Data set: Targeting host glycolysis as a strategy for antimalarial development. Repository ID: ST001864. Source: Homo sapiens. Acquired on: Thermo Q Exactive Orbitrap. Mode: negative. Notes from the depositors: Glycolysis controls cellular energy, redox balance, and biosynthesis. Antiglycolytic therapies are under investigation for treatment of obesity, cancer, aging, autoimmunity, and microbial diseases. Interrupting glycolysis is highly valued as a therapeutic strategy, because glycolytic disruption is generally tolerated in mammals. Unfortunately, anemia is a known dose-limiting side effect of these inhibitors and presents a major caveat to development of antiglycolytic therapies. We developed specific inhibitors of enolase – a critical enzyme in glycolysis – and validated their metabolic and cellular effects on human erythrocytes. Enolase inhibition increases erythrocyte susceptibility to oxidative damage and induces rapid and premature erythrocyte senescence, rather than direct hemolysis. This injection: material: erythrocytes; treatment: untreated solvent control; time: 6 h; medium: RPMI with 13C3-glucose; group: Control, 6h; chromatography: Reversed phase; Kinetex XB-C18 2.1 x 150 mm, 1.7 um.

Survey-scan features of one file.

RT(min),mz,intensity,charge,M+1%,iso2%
1.40,178.972,3.2e5,-,-,-
1.40,283.028,2.5e5,1,20,15
1.40,99.005,2.2e5,-,-,-
1.40,160.988,1.7e5,-,-,-
1.40,176.962,1.1e5,-,-,-
1.40,314.905,1.1e5,-,-,-
1.40,146.972,6.3e4,-,-,-
1.40,396.979,5.8e4,-,-,-
1.40,196.982,5.5e4,-,-,-
1.40,180.960,4.7e4,-,-,-
1.40,294.960,4.7e4,-,-,-
1.40,181.008,4.6e4,-,-,-
1.40,180.930,4.5e4,-,-,-
1.40,300.890,4.1e4,-,-,-
1.40,330.879,3.9e4,-,-,-
1.40,162.946,3.9e4,-,-,-
1.40,276.949,3.5e4,-,-,-
1.40,396.908,3.4e4,-,-,-
1.40,142.995,2.4e4,-,-,-
1.40,366.990,2.2e4,-,-,-
1.41,78.984,3.4e6,1,1,5
1.41,63.961,1.4e6,-,-,-
1.41,78.957,9.4e5,-,-,-
1.41,148.042,2.8e5,-,-,-
1.41,299.002,1.7e5,1,19,20
1.41,114.979,1.3e5,-,-,-
1.41,198.074,1.1e5,-,-,-
1.41,164.956,6.4e4,-,-,-
1.41,313.161,6.2e4,-,-,-
1.41,310.150,5.7e4,-,-,-
1.41,158.969,5.0e4,-,-,-
1.41,246.020,4.4e4,-,-,-
1.41,218.022,4.2e4,-,-,-
1.41,196.934,3.7e4,-,-,-
1.41,157.034,3.2e4,-,-,-
1.41,358.940,2.8e4,-,-,-
1.41,84.989,2.7e4,-,-,-
1.41,236.065,2.7e4,-,-,-
1.41,314.980,2.6e4,-,-,-
1.41,132.011,2.4e4,-,-,-
1.41,117.074,2.3e4,-,-,-
1.41,374.914,2.2e4,3,97,-
1.41,100.963,2.0e4,-,-,-
1.41,196.944,1.9e4,-,-,-
1.42,180.065,1.1e6,1,9,-
1.42,212.090,3.3e5,1,9,-
1.42,228.064,2.5e5,1,8,-
1.42,278.043,7.9e4,-,-,-
1.42,65.957,6.6e4,-,-,-
1.42,260.963,5.9e4,-,-,-
1.42,262.069,5.8e4,-,-,-
1.42,178.050,5.2e4,-,-,-
1.42,248.054,4.1e4,-,-,-
1.42,241.017,3.1e4,-,-,-
1.42,300.025,2.8e4,-,-,-
1.42,190.042,2.6e4,-,-,-
1.42,240.076,2.4e4,-,-,-
1.42,241.074,2.2e4,-,-,-
1.42,171.005,1.8e4,-,-,-
1.44,130.086,7.3e6,1,7,1
1.44,201.025,4.0e6,1,11,14
1.44,187.009,6.3e5,-,-,-
1.44,194.946,2.7e5,-,-,-
1.44,161.099,1.7e5,-,-,-
1.44,158.938,1.6e5,-,-,-
1.44,238.981,1.4e5,1,10,16
1.44,216.928,1.0e5,-,-,-
1.44,232.902,1.0e5,-,-,-
1.44,189.007,9.3e4,-,-,-
1.44,276.937,8.8e4,-,-,-
1.44,220.997,8.1e4,-,-,-
1.44,188.009,7.6e4,-,-,-
1.44,266.020,7.3e4,-,-,-
1.44,250.046,5.8e4,-,-,-
1.44,343.037,5.6e4,-,-,-
1.44,259.022,5.3e4,-,-,-
1.44,198.944,5.2e4,-,-,-
1.44,144.998,5.0e4,-,-,-
1.44,258.083,4.6e4,-,-,-
1.44,98.972,4.5e4,-,-,-
1.44,117.003,4.3e4,-,-,-
1.44,214.918,4.2e4,-,-,-
1.44,154.914,4.2e4,-,-,-
1.44,373.209,3.7e4,-,-,-
1.44,310.055,3.2e4,-,-,-
1.44,170.079,3.1e4,-,-,-
1.44,198.917,2.9e4,-,-,-
1.44,274.096,2.6e4,-,-,-
1.44,252.892,2.5e4,-,-,-
1.44,359.014,2.4e4,-,-,-
1.44,370.076,2.2e4,-,-,-
1.44,230.088,2.0e4,-,-,-
1.44,354.102,1.8e4,-,-,-
1.44,261.038,1.6e4,-,-,-
1.44,354.061,1.5e4,-,-,-
1.44,278.935,1.5e4,-,-,-
1.44,150.947,1.4e4,-,-,-
1.45,96.968,4.4e6,-,-,-
1.45,159.014,3.4e5,1,10,16
1.45,178.959,2.2e5,-,-,-
1.45,176.935,8.6e4,-,-,-
1.45,213.907,6.3e4,-,-,-
1.45,236.992,5.7e4,-,-,-
1.45,133.013,4.9e4,-,-,-
1.45,254.958,4.8e4,-,-,-
1.45,137.890,4.8e4,-,-,-
1.45,180.957,3.0e4,-,-,-
1.45,174.946,3.0e4,-,-,-
1.45,147.029,2.9e4,-,-,-
1.45,220.970,2.9e4,-,-,-
1.45,301.026,2.8e4,-,-,-
1.45,206.981,2.8e4,-,-,-
1.45,214.936,2.7e4,-,-,-
1.45,164.943,2.7e4,-,-,-
1.45,118.950,2.6e4,-,-,-
1.45,224.965,2.6e4,-,-,-
1.45,307.047,2.4e4,-,-,-
1.45,320.971,2.2e4,-,-,-
1.45,553.663,2.1e4,-,-,-
1.45,349.046,2.0e4,-,-,-
1.45,236.948,2.0e4,-,-,-
1.45,189.863,1.7e4,-,-,-
1.45,188.971,1.5e4,-,-,-
1.46,134.893,1.2e6,-,-,-
1.46,136.890,3.8e5,-,-,-
1.46,138.055,1.3e5,-,-,-
1.46,135.893,1.2e5,-,-,-
1.46,212.910,4.2e4,-,-,-
1.46,79.984,2.8e4,-,-,-
1.46,262.032,2.1e4,-,-,-
1.46,258.953,2.1e4,-,-,-
1.46,214.905,1.9e4,-,-,-
1.46,611.144,1.8e4,-,-,-
1.47,94.979,1.6e6,-,-,-
1.47,292.914,1.9e4,-,-,-
1.47,198.931,1.3e4,-,-,-
1.47,296.909,1.2e4,-,-,-
1.48,347.039,3.8e4,-,-,-
1.48,64.960,1.2e4,-,-,-
1.48,189.979,9.8e3,-,-,-
1.50,105.018,3.1e4,-,-,-
1.50,78.987,2.4e4,-,-,-
1.50,240.969,2.3e4,-,-,-
1.50,112.953,1.4e4,-,-,-
1.50,135.970,1.3e4,-,-,-
1.50,118.991,1.2e4,-,-,-
1.51,178.910,2.4e5,-,-,-
1.51,96.958,1.8e5,-,-,-
1.51,96.975,1.2e5,-,-,-
1.51,117.995,7.3e4,-,-,-
1.51,80.964,4.6e4,-,-,-
1.51,93.971,3.4e4,-,-,-
1.51,179.910,2.9e4,-,-,-
1.51,109.990,2.8e4,-,-,-
1.51,95.983,2.8e4,-,-,-
1.51,95.951,2.8e4,-,-,-
1.51,210.900,2.6e4,-,-,-
1.51,163.886,2.6e4,-,-,-
1.51,119.975,2.5e4,-,-,-
1.51,125.961,2.2e4,-,-,-
1.51,95.979,2.1e4,-,-,-
1.51,136.006,2.0e4,-,-,-
1.51,121.990,1.9e4,-,-,-
1.51,94.976,1.6e4,-,-,-
1.51,255.945,1.6e4,-,-,-
1.51,254.948,1.2e4,-,-,-
1.52,132.899,6.4e4,-,-,-
1.52,346.055,4.3e4,-,-,-
1.52,196.894,4.1e4,-,-,-
1.52,60.018,2.7e4,-,-,-
1.52,152.001,2.0e4,-,-,-
1.52,176.916,1.1e4,-,-,-
1.54,216.853,1.5e5,-,-,-
1.56,136.050,5.5e4,-,-,-
1.56,217.853,3.9e4,-,-,-
1.56,214.858,1.5e4,-,-,-
1.56,116.931,1.3e4,-,-,-
1.56,553.664,9.1e3,-,-,-
1.56,240.135,9.0e3,-,-,-
1.57,161.011,2.1e4,-,-,-
1.57,306.049,1.7e4,-,-,-
1.57,146.081,1.0e4,-,-,-
1.59,116.927,1.8e6,-,-,-
1.59,83.023,1.0e6,-,-,-
1.59,125.927,9.5e3,-,-,-
1.60,180.065,2.9e5,1,10,-
1.60,196.061,1.5e4,-,-,-
1.60,156.998,1.2e4,-,-,-
1.60,278.044,1.1e4,-,-,-
1.61,75.007,6.4e5,-,-,-
1.61,74.023,2.4e5,-,-,-
1.61,136.050,7.2e4,-,-,-
1.61,174.933,1.9e4,-,-,-
1.61,219.007,1.1e4,-,-,-
1.63,60.016,1.5e6,-,-,-
1.65,373.209,9.4e3,-,-,-
1.68,83.023,1.1e6,-,-,-
1.68,74.023,2.3e5,-,-,-
1.68,136.050,8.4e4,-,-,-
1.68,132.945,1.3e4,-,-,-
1.68,96.971,1.1e4,-,-,-
1.68,168.077,1.1e4,-,-,-
1.68,183.102,1.0e4,-,-,-
1.70,434.266,9.8e3,-,-,-
1.72,178.050,3.4e4,-,-,-
1.73,68.012,1.3e6,-,-,-
1.73,83.023,1.0e6,-,-,-
1.74,85.003,7.0e5,-,-,-
1.74,75.007,6.9e5,-,-,-
1.74,98.023,6.1e5,-,-,-
1.74,72.991,3.8e5,-,-,-
1.76,96.968,1.2e6,-,-,-
1.77,60.016,1.3e6,-,-,-
1.77,137.045,1.3e4,-,-,-
1.77,152.070,9.0e3,-,-,-
1.80,116.927,1.2e6,-,-,-
1.80,96.968,1.1e6,-,-,-
1.81,75.007,7.3e5,-,-,-
1.81,136.050,8.2e4,-,-,-
1.81,235.978,4.3e4,-,-,-
1.81,175.995,9.8e3,-,-,-
1.82,60.016,1.3e6,-,-,-
1.82,141.015,7.5e5,-,-,-
1.82,89.023,5.8e5,-,-,-
1.82,182.045,1.1e4,-,-,-
1.84,68.012,1.3e6,-,-,-
1.85,83.023,1.0e6,-,-,-
1.85,138.055,1.5e5,1,8,-
1.85,209.057,1.0e4,-,-,-
1.89,85.003,7.5e5,-,-,-
1.90,68.013,1.4e6,-,-,-
1.94,112.984,6.1e5,-,-,-
1.96,68.012,1.3e6,-,-,-
1.96,96.968,7.9e5,-,-,-
1.96,92.024,2.3e5,-,-,-
1.96,74.023,2.3e5,-,-,-
1.96,169.122,9.0e3,-,-,-
1.97,83.023,1.1e6,-,-,-
2.00,136.050,8.8e4,-,-,-
2.01,83.023,1.2e6,-,-,-
2.01,85.003,7.2e5,-,-,-
2.01,98.023,6.6e5,-,-,-
2.01,91.028,9.3e4,-,-,-
2.01,113.987,2.0e4,-,-,-
2.01,290.967,1.3e4,-,-,-
2.01,292.974,1.3e4,-,-,-
2.01,115.002,1.0e4,-,-,-
2.04,184.985,1.2e4,-,-,-
2.04,237.973,1.0e4,-,-,-
2.05,60.016,1.2e6,-,-,-
2.05,190.053,1.2e4,-,-,-
2.06,75.007,7.2e5,-,-,-
2.06,89.023,5.2e5,-,-,-
2.06,136.050,8.8e4,-,-,-
2.08,83.023,1.1e6,-,-,-
2.08,85.003,7.3e5,-,-,-
2.10,60.016,1.4e6,-,-,-
2.13,60.016,1.2e6,-,-,-
2.14,83.023,1.1e6,-,-,-
2.14,198.051,9.3e3,-,-,-
2.16,85.003,7.6e5,-,-,-
2.16,96.968,6.6e5,-,-,-
2.16,136.050,8.6e4,-,-,-
2.17,83.023,1.1e6,-,-,-
2.17,74.023,2.2e5,-,-,-
2.18,124.998,8.9e3,-,-,-
2.21,60.016,1.5e6,-,-,-
2.22,72.991,4.7e5,-,-,-
2.22,74.023,2.6e5,-,-,-
2.22,108.019,1.6e5,-,-,-
2.24,68.012,1.6e6,-,-,-
2.24,75.007,8.0e5,-,-,-
2.24,98.023,7.5e5,-,-,-
2.24,89.023,5.5e5,-,-,-
2.24,114.018,1.5e5,-,-,-
2.24,91.028,1.1e5,-,-,-
2.24,136.050,9.7e4,-,-,-
2.25,60.016,1.7e6,-,-,-
2.27,112.984,5.8e5,-,-,-
2.27,74.023,2.4e5,-,-,-
2.29,83.023,1.1e6,-,-,-
2.29,125.023,9.8e3,-,-,-
2.30,75.007,7.3e5,-,-,-
2.31,112.984,5.4e5,-,-,-
2.34,89.023,5.0e5,-,-,-
2.37,61.987,4.3e5,-,-,-
2.37,235.978,4.7e4,-,-,-
2.38,83.023,1.2e6,-,-,-
2.38,96.968,5.3e5,-,-,-
2.38,91.028,1.0e5,-,-,-
2.46,101.982,1.7e4,-,-,-
2.46,246.074,1.5e4,-,-,-
2.47,164.070,6.7e5,1,10,-
2.47,112.984,5.9e5,-,-,-
2.49,134.895,1.2e4,-,-,-
2.49,308.072,1.0e4,-,-,-
2.50,60.016,1.4e6,-,-,-
2.50,72.991,4.6e5,-,-,-
2.50,74.023,2.5e5,-,-,-
2.51,85.003,8.3e5,-,-,-
2.51,75.007,8.0e5,-,-,-
2.51,89.023,5.4e5,-,-,-
2.51,109.039,3.0e5,-,-,-
2.51,91.028,1.0e5,-,-,-
2.51,136.050,9.5e4,-,-,-
2.51,147.044,3.2e4,-,-,-
2.51,196.061,1.3e4,-,-,-
2.51,214.071,9.7e3,-,-,-
2.54,74.989,1.0e4,-,-,-
2.57,83.023,1.2e6,-,-,-
2.61,85.003,7.3e5,-,-,-
2.62,60.016,1.4e6,-,-,-
2.63,68.012,1.4e6,-,-,-
2.68,83.023,1.1e6,-,-,-
2.70,136.050,9.2e4,-,-,-
2.71,68.012,1.5e6,-,-,-
2.71,112.984,3.3e5,-,-,-
2.71,91.028,9.1e4,-,-,-
2.74,60.016,1.3e6,-,-,-
2.75,112.984,4.0e5,-,-,-
2.77,83.023,1.2e6,-,-,-
2.77,85.003,8.0e5,-,-,-
2.77,75.007,7.3e5,-,-,-
2.77,91.028,1.0e5,-,-,-
2.78,60.016,1.3e6,-,-,-
2.78,228.204,9.1e3,-,-,-
2.83,68.013,1.2e6,-,-,-
2.83,60.018,2.4e4,-,-,-
2.85,83.023,1.2e6,-,-,-
2.85,134.895,1.4e4,-,-,-
2.86,60.016,1.4e6,-,-,-
2.86,85.003,8.0e5,-,-,-
2.86,136.050,9.2e4,-,-,-
2.87,83.023,1.2e6,-,-,-
2.87,75.007,7.6e5,-,-,-
2.87,89.023,4.9e5,-,-,-
2.87,112.984,4.3e5,-,-,-
2.90,136.050,8.1e4,-,-,-
2.91,60.016,1.4e6,-,-,-
2.92,68.013,1.3e6,-,-,-
2.99,68.012,1.4e6,-,-,-
2.99,83.023,1.2e6,-,-,-
2.99,136.050,8.7e4,-,-,-
